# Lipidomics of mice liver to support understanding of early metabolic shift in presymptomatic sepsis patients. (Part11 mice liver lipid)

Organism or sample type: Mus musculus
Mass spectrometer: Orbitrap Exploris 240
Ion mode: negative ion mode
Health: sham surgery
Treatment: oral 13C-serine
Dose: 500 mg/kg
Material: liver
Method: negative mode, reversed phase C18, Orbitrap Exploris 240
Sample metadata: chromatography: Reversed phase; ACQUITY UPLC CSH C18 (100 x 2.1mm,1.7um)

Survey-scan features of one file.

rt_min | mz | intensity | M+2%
12.54 | 1141.134 | 1.6e5 | 91
12.54 | 1050.122 | 1.5e5 | -
12.54 | 1028.158 | 1.2e5 | -
12.54 | 1040.091 | 1.0e5 | -
12.54 | 1058.159 | 9.3e4 | -
12.54 | 962.564 | 8.9e4 | -
12.55 | 1144.130 | 8.9e4 | -
12.57 | 833.610 | 5.0e5 | 10
12.58 | 900.594 | 1.5e5 | -
12.60 | 200.859 | 2.4e5 | -
12.60 | 756.554 | 9.6e4 | -
12.63 | 1052.173 | 1.4e5 | -
12.66 | 249.978 | 5.8e5 | -
12.66 | 215.868 | 5.5e5 | -
12.66 | 235.926 | 5.4e5 | -
12.66 | 239.949 | 4.5e5 | -
12.66 | 207.837 | 4.4e5 | -
12.66 | 231.932 | 3.9e5 | -
12.66 | 341.049 | 3.8e5 | -
12.66 | 225.897 | 3.7e5 | -
12.66 | 205.840 | 3.4e5 | -
12.66 | 1056.155 | 3.4e5 | -
12.66 | 229.920 | 3.4e5 | -
12.66 | 1054.157 | 3.0e5 | -
12.66 | 217.866 | 2.8e5 | -
12.66 | 352.853 | 2.7e5 | -
12.66 | 361.889 | 2.4e5 | -
12.66 | 209.834 | 1.7e5 | -
12.66 | 313.968 | 1.7e5 | -
12.66 | 229.874 | 1.7e5 | -
12.66 | 303.939 | 1.6e5 | -
12.66 | 231.918 | 1.6e5 | -
12.66 | 1062.065 | 1.5e5 | 38
12.66 | 367.906 | 1.5e5 | -
12.66 | 299.919 | 1.4e5 | -
12.66 | 1051.173 | 1.4e5 | -
12.66 | 1111.118 | 1.4e5 | -
12.66 | 1105.082 | 1.3e5 | -
12.66 | 429.877 | 1.2e5 | -
12.66 | 766.538 | 1.2e5 | -
